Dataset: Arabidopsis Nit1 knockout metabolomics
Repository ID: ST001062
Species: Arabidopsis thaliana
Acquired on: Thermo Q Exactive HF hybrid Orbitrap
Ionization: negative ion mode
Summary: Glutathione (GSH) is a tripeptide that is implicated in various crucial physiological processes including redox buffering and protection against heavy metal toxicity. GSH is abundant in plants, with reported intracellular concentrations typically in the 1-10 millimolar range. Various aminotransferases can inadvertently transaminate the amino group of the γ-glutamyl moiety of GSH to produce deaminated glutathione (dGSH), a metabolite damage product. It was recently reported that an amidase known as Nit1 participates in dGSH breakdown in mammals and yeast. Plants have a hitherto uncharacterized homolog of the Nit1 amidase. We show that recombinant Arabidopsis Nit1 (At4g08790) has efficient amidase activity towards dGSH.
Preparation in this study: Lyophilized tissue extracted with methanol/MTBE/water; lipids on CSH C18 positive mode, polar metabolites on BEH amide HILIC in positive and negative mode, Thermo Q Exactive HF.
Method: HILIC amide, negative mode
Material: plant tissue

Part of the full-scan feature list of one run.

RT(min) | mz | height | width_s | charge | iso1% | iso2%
8.63 | 300.082 | 9.9e5 | 2 | - | - | -
8.63 | 72.992 | 6.3e5 | 9 | - | - | -
8.64 | 132.986 | 5.5e5 | 5 | - | - | -
8.64 | 182.996 | 2.3e6 | 3 | - | - | -
8.64 | 292.068 | 2.2e6 | 2 | - | - | -
8.64 | 150.022 | 1.9e6 | 3 | - | - | -
8.64 | 215.032 | 1.8e6 | 3 | - | - | -
8.64 | 108.011 | 1.8e6 | 3 | - | - | -
8.64 | 221.030 | 1.6e6 | 5 | - | - | -
8.64 | 87.007 | 1.4e6 | 5 | - | - | -
8.64 | 194.012 | 1.2e6 | 3 | - | - | -
8.64 | 237.019 | 9.0e5 | 2 | - | - | -
8.64 | 277.104 | 8.1e5 | 3 | - | - | -
8.64 | 336.094 | 5.8e5 | 4 | - | - | -
8.64 | 238.075 | 5.2e5 | 4 | - | - | -
8.64 | 213.016 | 5.1e5 | 2 | - | - | -
8.64 | 117.018 | 4.9e5 | 5 | - | - | -
8.64 | 194.049 | 4.9e5 | 3 | - | - | -
8.64 | 228.051 | 4.5e5 | 2 | - | - | -
8.64 | 136.990 | 4.5e5 | 4 | - | - | -
8.64 | 161.056 | 4.1e5 | 4 | - | - | -
8.64 | 416.142 | 4.0e5 | 3 | - | - | -
8.64 | 85.028 | 3.6e5 | 3 | - | - | -
8.64 | 276.044 | 3.4e5 | 3 | - | - | -
8.64 | 222.044 | 3.4e5 | 3 | - | - | -
8.64 | 261.025 | 2.6e5 | 10 | - | - | -
8.65 | 251.041 | 3.2e6 | 9 | - | - | -
8.65 | 129.018 | 2.7e6 | 7 | - | - | -
8.65 | 221.066 | 2.2e6 | 8 | - | - | -
8.65 | 287.034 | 2.1e6 | 2 | - | - | -
8.65 | 175.024 | 1.8e6 | 3 | - | - | -
8.65 | 120.011 | 1.5e6 | 3 | - | - | -
8.65 | 101.023 | 1.5e6 | 15 | - | - | -
8.65 | 283.049 | 1.5e6 | 4 | - | - | -
8.65 | 331.055 | 1.4e6 | 4 | - | - | -
8.65 | 145.561 | 1.4e6 | 2 | - | - | -
8.65 | 301.020 | 1.3e6 | 4 | - | - | -
8.65 | 146.531 | 1.3e6 | 2 | - | - | -
8.65 | 209.012 | 1.1e6 | 5 | - | - | -
8.65 | 143.912 | 1.0e6 | 2 | - | - | -
8.65 | 148.225 | 1.0e6 | 3 | - | - | -
8.65 | 224.056 | 1.0e6 | 4 | - | - | -
8.65 | 255.054 | 9.4e5 | 3 | - | - | -
8.65 | 151.076 | 8.4e5 | 2 | - | - | -
8.65 | 105.074 | 8.2e5 | 2 | - | - | -
8.65 | 111.008 | 7.6e5 | 9 | - | - | -
8.65 | 148.057 | 7.0e5 | 3 | - | - | -
8.65 | 99.008 | 6.5e5 | 6 | - | - | -
8.65 | 208.054 | 6.4e5 | 10 | - | - | -
8.65 | 265.057 | 6.1e5 | 2 | - | - | -
8.65 | 174.040 | 5.8e5 | 8 | - | - | -
8.65 | 337.063 | 5.6e5 | 4 | - | - | -
8.65 | 325.114 | 5.6e5 | 6 | - | - | -
8.65 | 383.114 | 5.4e5 | 2 | - | - | -
8.65 | 262.076 | 5.4e5 | 2 | - | - | -
8.65 | 353.037 | 5.3e5 | 3 | - | - | -
8.65 | 324.076 | 5.0e5 | 2 | - | - | -
8.65 | 183.970 | 4.7e5 | 2 | - | - | -
8.65 | 175.060 | 4.5e5 | 5 | - | - | -
8.65 | 118.997 | 4.5e5 | 4 | - | - | -
8.65 | 269.024 | 4.4e5 | 2 | - | - | -
8.65 | 190.071 | 4.4e5 | 2 | - | - | -
8.65 | 265.039 | 4.3e5 | 4 | - | - | -
8.65 | 154.998 | 4.3e5 | 4 | - | - | -
8.65 | 276.036 | 4.2e5 | 3 | - | - | -
8.65 | 291.036 | 3.8e5 | 2 | - | - | -
8.66 | 147.042 | 3.0e6 | 3 | - | - | -
8.66 | 133.041 | 5.7e5 | 8 | - | - | -
8.66 | 369.068 | 4.7e5 | 5 | - | - | -
8.66 | 232.932 | 4.3e5 | 5 | - | - | -
8.66 | 336.040 | 3.3e5 | 3 | - | - | -
8.67 | 105.018 | 7.5e5 | 6 | - | - | -
8.68 | 173.056 | 3.2e6 | 2 | - | - | -
8.68 | 143.913 | 5.0e5 | 2 | - | - | -
8.68 | 197.055 | 3.5e5 | 8 | - | - | -
8.68 | 245.971 | 2.9e5 | 5 | - | - | -
8.68 | 91.002 | 2.1e6 | 8 | - | - | -
8.68 | 316.067 | 1.3e6 | 3 | - | - | -
8.68 | 352.071 | 6.2e5 | 5 | - | - | -
8.68 | 114.055 | 5.4e5 | 2 | - | - | -
8.68 | 218.067 | 3.9e5 | 5 | - | - | -
8.70 | 161.008 | 1.2e6 | 8 | - | - | -
8.70 | 321.142 | 9.3e5 | 3 | - | - | -
8.70 | 286.105 | 3.8e5 | 2 | - | - | -
8.70 | 236.077 | 3.4e5 | 4 | - | - | -
8.70 | 252.044 | 3.3e5 | 5 | - | - | -
8.70 | 175.085 | 2.7e5 | 2 | - | - | -
8.70 | 280.104 | 1.8e6 | 7 | 1 | 14 | -
8.70 | 516.205 | 1.4e6 | 3 | 1 | 15 | -
8.70 | 227.115 | 1.1e6 | 3 | - | - | -
8.70 | 343.124 | 9.9e5 | 3 | - | - | -
8.70 | 192.022 | 8.5e5 | 7 | - | - | -
8.70 | 371.166 | 6.4e5 | 2 | - | - | -
8.70 | 219.098 | 5.5e5 | 3 | - | - | -
8.70 | 217.083 | 5.0e5 | 2 | - | - | -
8.70 | 253.039 | 4.3e5 | 7 | - | - | -
8.70 | 219.051 | 3.6e5 | 4 | - | - | -
8.70 | 179.996 | 2.6e5 | 3 | - | - | -
8.71 | 278.052 | 3.4e6 | 3 | 1 | 10 | -
8.71 | 180.059 | 6.7e5 | 5 | 1 | 21 | -
8.72 | 193.035 | 2.4e6 | 5 | - | - | -
8.72 | 248.078 | 2.4e6 | 3 | 1 | 10 | -
8.72 | 158.045 | 8.4e5 | 6 | - | - | -
8.72 | 202.035 | 7.6e5 | 8 | - | - | -
8.72 | 96.044 | 5.9e5 | 5 | - | - | -
8.72 | 223.046 | 5.1e5 | 5 | - | - | -
8.72 | 259.066 | 4.6e5 | 3 | - | - | -
8.72 | 165.031 | 4.2e5 | 4 | - | - | -
8.72 | 232.046 | 4.1e5 | 5 | - | - | -
8.72 | 132.029 | 4.1e5 | 6 | - | - | -
8.72 | 218.030 | 3.8e5 | 3 | - | - | -
8.72 | 142.998 | 3.6e5 | 5 | - | - | -
8.72 | 230.067 | 3.1e5 | 3 | - | - | -
8.72 | 307.041 | 2.8e5 | 6 | - | - | -
8.73 | 267.072 | 2.3e6 | 3 | 1 | 11 | -
8.73 | 242.052 | 1.0e6 | 4 | - | - | -
8.73 | 241.046 | 9.9e5 | 9 | - | - | -
8.73 | 231.023 | 4.7e5 | 5 | - | - | -
8.73 | 133.020 | 4.2e5 | 2 | - | - | -
8.73 | 101.023 | 1.3e6 | 2 | 1 | 8 | -
8.73 | 389.144 | 5.9e5 | 2 | - | - | -
8.73 | 604.174 | 3.1e5 | 4 | - | - | -
8.74 | 556.165 | 1.7e6 | 3 | 1 | 24 | -
8.74 | 104.034 | 1.2e6 | 2 | - | - | -
8.74 | 507.157 | 5.9e5 | 3 | 1 | 28 | -
8.74 | 162.076 | 5.7e5 | 3 | - | - | -
8.74 | 234.062 | 3.1e5 | 6 | - | - | -
8.74 | 579.179 | 2.8e5 | 5 | - | - | -
8.75 | 477.113 | 6.4e5 | 3 | 1 | 11 | -
8.75 | 299.026 | 6.4e5 | 3 | - | - | -
8.75 | 429.105 | 4.8e5 | 2 | - | - | -
8.75 | 133.042 | 3.6e5 | 6 | - | - | -
8.75 | 451.087 | 3.6e5 | 2 | - | - | -
8.75 | 331.088 | 3.4e5 | 6 | - | - | -
8.75 | 452.118 | 2.8e5 | 3 | - | - | -
8.76 | 132.986 | 3.7e5 | 4 | - | - | -
8.76 | 165.003 | 2.7e5 | 6 | - | - | -
8.77 | 91.002 | 2.0e6 | 5 | - | - | -
8.78 | 133.017 | 5.9e5 | 2 | - | - | -
8.79 | 146.965 | 1.2e6 | 2 | - | - | -
8.79 | 254.015 | 3.2e5 | 8 | - | - | -
8.80 | 404.105 | 4.4e6 | 6 | - | - | -
8.80 | 435.136 | 1.2e6 | 2 | 1 | 14 | -
8.80 | 219.098 | 9.4e5 | 2 | 1 | 10 | -
8.80 | 403.109 | 4.2e5 | 5 | - | - | -
8.80 | 278.088 | 3.7e5 | 5 | - | - | -
8.80 | 416.141 | 2.8e5 | 2 | - | - | -
8.80 | 269.088 | 3.1e6 | 3 | 1 | 11 | -
8.80 | 306.077 | 2.3e6 | 3 | 1 | 11 | 5
8.80 | 483.105 | 2.0e6 | 3 | 1 | 17 | 12
8.80 | 267.072 | 1.7e6 | 3 | 1 | 8 | -
8.80 | 101.023 | 1.7e6 | 12 | - | - | -
8.80 | 341.109 | 9.1e5 | 4 | 1 | 12 | -
8.80 | 105.018 | 7.5e5 | 1 | - | - | -
8.80 | 133.049 | 5.1e5 | 2 | - | - | -
8.80 | 113.023 | 4.7e5 | 5 | - | - | -
8.80 | 388.118 | 4.2e5 | 6 | - | - | -
8.80 | 401.141 | 3.2e5 | 2 | - | - | -
8.80 | 251.077 | 3.1e5 | 3 | - | - | -
8.82 | 112.984 | 8.8e5 | 8 | - | - | -
8.83 | 135.029 | 4.6e6 | 6 | 1 | 5 | -
8.83 | 131.045 | 4.4e6 | 5 | - | - | -
8.83 | 104.034 | 4.2e6 | 4 | 1 | 4 | -
8.83 | 163.060 | 2.2e6 | 6 | 1 | 6 | -
8.83 | 129.018 | 1.2e6 | 2 | - | - | -
8.83 | 105.018 | 9.5e5 | 4 | - | - | -
8.83 | 118.050 | 8.5e5 | 4 | - | - | -
8.83 | 133.050 | 5.9e5 | 3 | - | - | -
8.83 | 119.034 | 5.7e5 | 5 | - | - | -
8.83 | 154.998 | 3.4e5 | 7 | - | - | -
8.83 | 171.006 | 3.5e6 | 4 | 1 | 3 | -
8.84 | 224.077 | 2.2e6 | 3 | 1 | 8 | -
8.84 | 91.002 | 2.0e6 | 9 | 1 | 4 | -
8.84 | 239.077 | 1.3e6 | 11 | 1 | 9 | -
8.84 | 100.039 | 9.9e5 | 3 | - | - | -
8.84 | 112.984 | 7.2e5 | 3 | - | - | -
8.84 | 160.061 | 6.6e5 | 3 | - | - | -
8.85 | 124.983 | 3.7e6 | 6 | - | - | -
8.85 | 387.115 | 2.8e6 | 6 | - | - | -
8.85 | 255.106 | 2.4e6 | 6 | - | - | -
8.85 | 405.108 | 5.8e5 | 7 | - | - | -
8.85 | 175.072 | 2.8e5 | 3 | - | - | -
8.86 | 201.135 | 8.2e5 | 3 | - | - | -
8.86 | 224.068 | 3.3e5 | 3 | - | - | -
8.87 | 146.965 | 1.8e6 | 7 | - | - | -
8.87 | 346.056 | 1.3e6 | 4 | 1 | 12 | -
8.87 | 250.018 | 8.8e5 | 5 | - | - | -
8.87 | 228.036 | 8.1e5 | 6 | - | - | -
8.87 | 291.047 | 6.0e5 | 4 | 1 | 7 | -
8.87 | 87.008 | 5.6e5 | 4 | - | - | -
8.87 | 358.158 | 5.4e5 | 6 | 1 | 12 | -
8.87 | 168.980 | 4.9e5 | 6 | - | - | -
8.87 | 165.077 | 3.9e5 | 6 | - | - | -
8.87 | 206.067 | 2.8e5 | 5 | - | - | -
8.88 | 112.985 | 5.5e5 | 2 | - | - | -
8.89 | 131.045 | 1.0e6 | 4 | - | - | -
8.90 | 317.055 | 3.3e6 | 3 | 1 | 11 | 5
8.90 | 217.991 | 8.4e5 | 6 | - | - | -
8.90 | 104.034 | 7.6e5 | 7 | - | - | -
8.90 | 254.015 | 4.9e5 | 3 | - | - | -
8.90 | 280.029 | 3.6e5 | 4 | - | - | -
8.90 | 167.996 | 3.1e5 | 2 | - | - | -
8.91 | 299.100 | 1.7e6 | 2 | 1 | 10 | -
8.91 | 406.121 | 1.4e6 | 3 | 1 | 14 | -
8.92 | 343.125 | 2.9e5 | 3 | 1 | 27 | -
8.93 | 217.083 | 6.5e5 | 3 | 1 | 10 | -
8.93 | 133.007 | 2.9e5 | 4 | - | - | -
8.94 | 243.018 | 1.1e6 | 6 | 1 | 6 | -
8.94 | 78.958 | 4.0e5 | 1 | - | - | -
8.94 | 469.089 | 3.2e5 | 3 | - | - | -
8.94 | 168.980 | 1.3e6 | 4 | - | - | -
8.94 | 474.059 | 7.9e5 | 3 | 1 | 14 | -
8.94 | 613.161 | 5.4e5 | 2 | 1 | 27 | -
8.94 | 328.059 | 4.9e5 | 4 | - | - | -
8.94 | 330.068 | 4.9e5 | 2 | - | - | -
8.94 | 433.120 | 4.4e5 | 11 | 1 | 17 | -
8.94 | 76.519 | 3.5e5 | 3 | - | - | -
8.94 | 635.143 | 3.1e5 | 2 | 1 | 28 | -
8.98 | 78.958 | 1.7e6 | 3 | - | - | -
8.98 | 229.012 | 5.6e5 | 6 | - | - | -
8.98 | 363.033 | 4.7e5 | 5 | - | - | -
8.98 | 249.055 | 4.1e5 | 3 | - | - | -
8.98 | 405.044 | 2.7e5 | 4 | - | - | -
8.98 | 323.029 | 1.3e6 | 4 | 1 | 12 | -
8.98 | 229.083 | 3.1e5 | 3 | - | - | -
9.00 | 61.987 | 4.1e6 | 3 | - | - | -
9.01 | 91.002 | 1.9e6 | 2 | - | - | -
9.01 | 224.067 | 2.2e6 | 2 | 1 | 7 | -
9.01 | 113.034 | 1.3e6 | 2 | - | - | -
9.01 | 410.061 | 1.3e6 | 2 | 1 | 12 | -
9.01 | 507.146 | 1.1e6 | 2 | 1 | 21 | -
9.01 | 231.931 | 1.1e6 | 14 | - | - | -
9.01 | 438.137 | 6.4e5 | 3 | 1 | 15 | -
9.01 | 60.519 | 4.7e5 | 2 | - | - | -
9.01 | 480.148 | 3.8e5 | 3 | 1 | 17 | -
9.01 | 243.075 | 3.7e5 | 2 | - | - | -
9.01 | 566.115 | 3.3e5 | 3 | 1 | 22 | -
9.01 | 374.997 | 2.9e5 | 5 | - | - | -
9.01 | 171.077 | 2.8e5 | 2 | - | - | -
9.01 | 523.120 | 2.7e5 | 2 | - | - | -
9.01 | 472.098 | 2.6e5 | 2 | - | - | -
9.02 | 264.060 | 5.0e5 | 3 | - | - | -
9.02 | 550.201 | 3.9e5 | 3 | 1 | 24 | -
9.04 | 276.073 | 3.6e5 | 4 | 1 | 16 | -
9.04 | 370.110 | 3.7e5 | 4 | - | - | -
9.06 | 391.110 | 6.7e5 | 5 | 1 | 17 | -
9.06 | 361.099 | 2.9e5 | 12 | - | - | -
9.06 | 316.050 | 2.8e5 | 4 | - | - | -
9.07 | 203.067 | 4.5e5 | 8 | - | - | -
9.08 | 134.042 | 1.6e6 | 2 | - | - | -
9.08 | 166.974 | 2.3e6 | 3 | - | - | -
9.08 | 287.050 | 2.1e6 | 3 | 1 | 15 | -
9.08 | 193.035 | 1.9e6 | 4 | 1 | 6 | 30
9.08 | 91.058 | 1.5e6 | 3 | - | - | -
9.08 | 87.007 | 1.1e6 | 4 | - | - | -
9.08 | 278.052 | 9.7e5 | 3 | - | - | -
9.08 | 75.007 | 8.2e5 | 4 | - | - | -
9.08 | 232.046 | 8.2e5 | 4 | - | - | -
9.08 | 111.008 | 6.9e5 | 4 | - | - | -
9.08 | 89.023 | 6.9e5 | 14 | - | - | -
9.08 | 415.055 | 6.6e5 | 2 | - | - | -
9.08 | 175.024 | 6.6e5 | 4 | - | - | -
9.08 | 385.045 | 6.5e5 | 3 | - | - | -
9.08 | 223.046 | 6.4e5 | 4 | - | - | -
9.08 | 177.040 | 5.9e5 | 3 | - | - | -
9.08 | 303.024 | 5.6e5 | 2 | - | - | -
9.08 | 241.046 | 5.5e5 | 8 | - | - | -
9.08 | 290.069 | 5.0e5 | 3 | - | - | -
9.08 | 202.035 | 4.6e5 | 2 | - | - | -
9.08 | 220.046 | 4.0e5 | 3 | - | - | -
9.08 | 118.997 | 3.8e5 | 5 | - | - | -
9.08 | 297.083 | 3.7e5 | 3 | - | - | -
9.08 | 187.941 | 3.5e5 | 14 | - | - | -
9.08 | 317.015 | 3.4e5 | 2 | - | - | -
9.08 | 273.025 | 3.0e5 | 5 | - | - | -
9.08 | 130.194 | 2.8e5 | 2 | - | - | -
9.09 | 305.045 | 4.0e6 | 4 | 1 | 8 | 3
9.09 | 114.018 | 2.0e6 | 3 | - | - | -
9.09 | 251.041 | 1.4e6 | 4 | - | - | -
9.09 | 275.041 | 1.4e6 | 3 | 1 | 12 | -
9.09 | 101.023 | 1.4e6 | 10 | - | - | -
9.09 | 271.050 | 1.4e6 | 3 | - | - | -
9.09 | 293.099 | 1.0e6 | 4 | 1 | 16 | -
9.09 | 71.012 | 1.0e6 | 3 | - | - | -
9.09 | 163.024 | 8.4e5 | 13 | - | - | -
9.09 | 173.008 | 8.3e5 | 4 | - | - | -
9.09 | 129.018 | 8.2e5 | 4 | - | - | -
9.09 | 301.020 | 8.0e5 | 3 | - | - | -
9.09 | 209.030 | 6.8e5 | 4 | - | - | -
9.09 | 315.097 | 6.5e5 | 3 | - | - | -
9.09 | 235.046 | 6.4e5 | 4 | - | - | -
9.09 | 335.026 | 6.2e5 | 3 | - | - | -
9.09 | 218.012 | 6.2e5 | 4 | - | - | -
9.09 | 266.088 | 5.9e5 | 4 | - | - | -
9.09 | 217.083 | 5.9e5 | 4 | - | - | -
9.09 | 319.031 | 5.4e5 | 3 | - | - | -
9.09 | 353.036 | 5.2e5 | 4 | - | - | -
9.09 | 105.018 | 4.6e5 | 4 | - | - | -
9.09 | 149.008 | 4.5e5 | 3 | - | - | -
9.09 | 225.004 | 4.3e5 | 6 | - | - | -
9.09 | 161.056 | 3.4e5 | 2 | - | - | -
9.09 | 100.932 | 3.0e5 | 16 | - | - | -
9.09 | 440.152 | 3.0e5 | 3 | - | - | -
9.09 | 294.047 | 3.0e5 | 4 | - | - | -
9.09 | 117.018 | 2.8e5 | 4 | - | - | -
9.09 | 309.047 | 2.7e5 | 3 | - | - | -
9.09 | 133.901 | 2.7e5 | 3 | - | - | -
9.09 | 201.040 | 2.6e5 | 3 | - | - | -
9.10 | 88.987 | 3.7e5 | 5 | - | - | -
9.10 | 104.034 | 5.6e5 | 20 | - | - | -
9.10 | 217.007 | 4.3e5 | 4 | - | - | -
9.11 | 61.987 | 4.7e6 | 9 | - | - | -
9.11 | 245.054 | 5.2e5 | 2 | - | - | -
9.12 | 203.019 | 3.7e6 | 2 | - | - | -
9.12 | 187.119 | 1.9e6 | 2 | - | - | -
9.13 | 168.042 | 3.8e6 | 3 | 1 | 5 | -
9.13 | 230.007 | 1.0e6 | 3 | - | - | -
9.13 | 140.011 | 9.1e5 | 11 | - | - | -
9.13 | 417.035 | 5.7e5 | 1 | - | - | -
9.13 | 293.028 | 5.1e5 | 1 | - | - | -
9.13 | 335.039 | 4.1e5 | 2 | - | - | -
9.13 | 272.993 | 3.5e5 | 3 | - | - | -
9.13 | 91.002 | 2.1e6 | 13 | - | - | -
9.13 | 439.086 | 5.8e5 | 3 | - | - | -
9.13 | 250.093 | 3.4e5 | 3 | - | - | -
9.15 | 280.036 | 2.1e6 | 3 | - | - | -
9.15 | 142.974 | 9.6e5 | 6 | - | - | -
9.15 | 262.057 | 2.8e5 | 6 | - | - | -
9.15 | 158.924 | 1.9e6 | 4 | - | - | -
9.15 | 128.034 | 1.8e6 | 5 | - | - | -
9.15 | 475.990 | 1.4e6 | 6 | 1 | 8 | -
9.15 | 233.151 | 1.1e6 | 3 | - | - | -
9.15 | 378.013 | 8.6e5 | 4 | - | - | -
9.15 | 405.092 | 7.9e5 | 4 | - | - | -
9.15 | 97.973 | 4.7e5 | 5 | - | - | -
9.15 | 285.122 | 4.3e5 | 2 | - | - | -
9.15 | 414.846 | 4.0e5 | 3 | - | - | -
9.15 | 579.055 | 3.5e5 | 1 | - | - | -
9.15 | 73.231 | 3.3e5 | 5 | - | - | -
9.15 | 481.076 | 3.1e5 | 2 | - | - | -
9.15 | 98.146 | 3.0e5 | 4 | - | - | -
9.15 | 297.083 | 2.8e5 | 3 | - | - | -
9.15 | 95.812 | 2.8e5 | 3 | - | - | -
9.15 | 198.315 | 2.8e5 | 3 | - | - | -
9.15 | 512.823 | 2.7e5 | 5 | - | - | -
9.16 | 390.901 | 1.5e6 | 5 | - | - | -
9.16 | 488.878 | 3.8e5 | 3 | - | - | -
9.16 | 97.232 | 3.1e5 | 3 | - | - | -
9.18 | 182.012 | 1.6e6 | 2 | - | - | -
9.19 | 172.061 | 1.8e6 | 3 | - | - | -
9.19 | 96.952 | 1.6e6 | 4 | - | - | -
9.20 | 176.926 | 3.3e6 | 4 | - | - | -
9.20 | 513.123 | 8.0e5 | 2 | 1 | 20 | -
9.20 | 461.152 | 5.7e5 | 3 | - | - | -
9.20 | 216.928 | 4.4e5 | 14 | - | - | -
9.21 | 96.986 | 1.3e6 | 4 | - | - | -
9.21 | 391.076 | 5.6e5 | 10 | - | - | -
9.21 | 254.070 | 3.6e5 | 3 | - | - | -
9.21 | 473.151 | 5.8e5 | 3 | - | - | -
9.21 | 164.956 | 2.7e5 | 14 | - | - | -
9.22 | 101.023 | 1.2e6 | 6 | - | - | -
9.23 | 174.937 | 3.2e5 | 3 | - | - | -
9.24 | 91.002 | 1.9e6 | 5 | - | - | -
9.24 | 176.926 | 5.2e5 | 3 | - | - | -
9.24 | 364.065 | 4.6e5 | 10 | - | - | -
9.26 | 412.883 | 8.9e5 | 9 | - | - | -
9.27 | 308.099 | 1.9e6 | 7 | 1 | 12 | -
9.27 | 314.906 | 1.1e6 | 10 | - | - | -
9.27 | 406.076 | 9.1e5 | 7 | 1 | 12 | -
9.27 | 140.982 | 8.0e5 | 3 | - | - | -
9.27 | 159.964 | 7.5e5 | 7 | - | - | -
9.27 | 194.894 | 3.5e5 | 4 | - | - | -
9.28 | 128.034 | 2.3e6 | 13 | - | - | -
9.28 | 101.023 | 1.5e6 | 3 | - | - | -
9.28 | 398.026 | 1.1e6 | 4 | 1 | 8 | -
9.28 | 96.959 | 9.4e5 | 3 | - | - | -
9.28 | 301.020 | 7.5e5 | 11 | - | - | -
9.28 | 196.894 | 5.5e5 | 6 | - | - | -
9.28 | 88.987 | 2.8e5 | 10 | - | - | -
9.29 | 293.045 | 1.5e6 | 3 | 1 | 15 | -
9.30 | 276.988 | 1.8e6 | 2 | 1 | 6 | -
9.30 | 300.049 | 1.5e6 | 6 | - | - | -
9.30 | 203.067 | 7.7e5 | 2 | 1 | 5 | -
9.30 | 252.039 | 6.6e5 | 4 | - | - | -
9.30 | 155.065 | 5.7e5 | 5 | - | - | -
9.30 | 263.041 | 3.7e5 | 3 | - | - | -
9.30 | 455.991 | 3.5e5 | 3 | - | - | -
9.30 | 263.017 | 3.1e5 | 15 | - | - | -
9.31 | 91.002 | 2.0e6 | 5 | - | - | -
9.31 | 275.089 | 5.7e5 | 3 | - | - | -
9.32 | 112.984 | 3.7e5 | 9 | - | - | -
9.33 | 159.964 | 7.5e5 | 5 | - | - | -
9.35 | 154.974 | 2.6e6 | 3 | 1 | 2 | -
9.35 | 235.046 | 4.2e5 | 8 | - | - | -
9.35 | 273.026 | 3.7e5 | 8 | - | - | -
9.35 | 305.045 | 1.7e6 | 9 | 1 | 10 | -
9.35 | 134.017 | 6.8e5 | 3 | 1 | 6 | -
9.35 | 319.031 | 4.4e5 | 10 | 1 | 13 | -
9.35 | 232.046 | 2.9e5 | 6 | - | - | -
9.36 | 439.086 | 4.5e6 | 2 | 1 | 15 | 4
